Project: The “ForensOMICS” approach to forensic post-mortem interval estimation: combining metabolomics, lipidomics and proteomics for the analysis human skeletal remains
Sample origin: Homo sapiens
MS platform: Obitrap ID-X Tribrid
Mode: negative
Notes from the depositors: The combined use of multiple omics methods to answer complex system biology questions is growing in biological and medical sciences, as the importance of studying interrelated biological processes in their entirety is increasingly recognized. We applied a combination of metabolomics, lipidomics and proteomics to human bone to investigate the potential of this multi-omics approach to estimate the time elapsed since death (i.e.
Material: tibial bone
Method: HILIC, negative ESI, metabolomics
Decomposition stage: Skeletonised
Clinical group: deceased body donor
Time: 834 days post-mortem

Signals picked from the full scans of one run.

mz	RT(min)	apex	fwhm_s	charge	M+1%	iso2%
704.808	11.73	3.4e4	60	-	-	-
987.693	11.74	6.4e4	21	-	-	-
811.670	11.74	4.3e4	5	1	63	-
1034.675	11.74	3.6e4	59	-	-	-
915.872	11.76	1.6e5	5	1	66	25
729.580	11.76	6.8e4	5	1	49	-
766.726	11.76	4.2e4	10	-	-	-
800.724	11.76	3.8e4	9	1	44	38
825.584	11.77	1.5e5	95	-	-	-
833.652	11.77	1.5e5	124	-	-	-
1078.839	11.77	4.1e4	9	-	-	-
835.652	11.77	3.9e4	72	-	-	-
849.630	11.78	3.8e4	6	-	-	-
829.690	11.79	3.9e4	9	1	64	-
991.637	11.79	3.8e4	17	-	-	-
856.737	11.80	1.9e5	5	1	57	24
846.708	11.80	1.2e5	5	1	58	40
828.585	11.80	5.8e4	31	-	-	-
1049.797	11.81	3.4e4	17	-	-	-
769.742	11.86	7.0e4	9	1	61	-
810.753	11.86	5.0e4	11	-	-	-
743.726	11.89	1.6e5	7	1	52	16
770.712	11.89	4.3e4	6	1	39	-
780.742	11.90	6.8e4	6	1	69	27
778.727	11.93	5.6e4	5	1	40	-
717.711	11.93	4.3e4	7	1	73	-
806.758	12.00	3.6e4	9	1	65	-
929.887	12.01	4.7e4	6	1	66	-
729.722	12.04	3.9e4	6	1	63	-
780.742	12.08	5.7e4	6	-	-	-
824.768	12.10	3.7e4	5	1	67	-
1005.795	12.10	3.6e4	24	-	-	-
781.748	12.11	4.7e4	4	1	48	-
852.603	12.11	4.5e4	19	-	-	-
770.714	12.11	4.1e4	5	1	57	-
946.648	12.11	8.4e4	18	-	-	-
979.758	12.11	6.4e4	20	-	-	-
895.653	12.12	6.2e4	21	-	-	-
820.773	12.14	6.2e4	5	1	54	-
810.745	12.14	3.8e4	5	1	64	42
937.700	12.14	3.5e4	21	1	65	-
980.760	12.17	4.3e4	22	-	-	-
827.584	12.19	9.8e4	22	-	-	-
904.602	12.19	4.0e4	19	-	-	-
774.805	12.19	3.8e4	7	-	-	-
938.628	12.21	1.0e5	88	-	-	-
718.853	12.21	7.1e4	145	-	-	-
1086.746	12.21	3.9e4	21	1	84	-
903.599	12.22	7.0e4	16	-	-	-
370.242	12.22	6.0e4	113	-	-	-
828.754	12.23	4.2e4	7	1	47	51
909.678	12.24	1.8e5	83	1	69	-
838.782	12.24	6.3e4	7	1	39	-
409.289	12.25	4.6e4	102	-	-	-
1049.798	12.25	3.9e4	17	1	89	77
871.631	12.26	5.3e4	19	1	39	-
776.811	12.26	4.4e4	63	-	-	-
894.650	12.27	8.5e4	21	-	-	-
916.670	12.27	4.3e4	17	-	-	-
770.794	12.27	4.2e4	69	-	-	-
911.678	12.29	1.4e5	21	-	-	-
826.587	12.29	1.1e5	21	-	-	-
936.697	12.29	6.3e4	20	-	-	-
1091.844	12.29	4.4e4	18	1	92	85
913.678	12.29	4.1e4	11	-	-	-
945.645	12.30	1.3e5	19	-	-	-
977.758	12.30	1.1e5	18	1	79	-
988.696	12.30	4.7e4	17	-	-	-
1077.835	12.30	4.2e4	18	-	-	-
947.648	12.30	3.9e4	19	-	-	-
896.652	12.30	3.9e4	17	-	-	-
636.821	12.31	5.4e4	47	-	-	-
698.794	12.31	4.2e4	31	-	-	-
797.773	12.35	9.8e4	9	1	57	-
771.757	12.39	1.6e5	7	1	59	20
1121.875	12.47	4.4e4	7	1	74	-
776.811	12.50	4.8e4	22	-	-	-
642.834	12.50	3.6e4	23	-	-	-
702.807	12.51	5.2e4	25	-	-	-
754.547	12.54	5.7e4	20	-	-	-
757.753	12.54	5.3e4	5	-	-	-
630.807	12.54	4.8e4	23	-	-	-
873.608	12.55	7.9e4	20	-	-	-
936.697	12.55	5.8e4	19	-	-	-
681.506	12.55	3.9e4	19	-	-	-
1062.829	12.55	3.8e4	28	-	-	-
758.755	12.56	4.5e4	7	-	-	-
508.348	12.57	9.7e4	23	-	-	-
708.824	12.58	7.2e4	23	-	-	-
424.909	12.58	5.0e4	191	-	-	-
937.626	12.59	1.4e5	109	-	-	-
656.883	12.59	4.2e4	6	-	-	-
840.563	12.59	3.7e4	5	-	-	-
649.371	12.59	3.4e4	19	-	-	-
650.367	12.60	4.4e4	17	-	-	-
1101.996	12.61	7.2e4	6	1	85	38
1148.002	12.62	6.1e4	6	1	76	-
1128.012	12.62	3.9e4	7	1	69	-
439.282	12.63	9.8e4	21	-	-	-
831.653	12.66	4.2e4	12	-	-	-
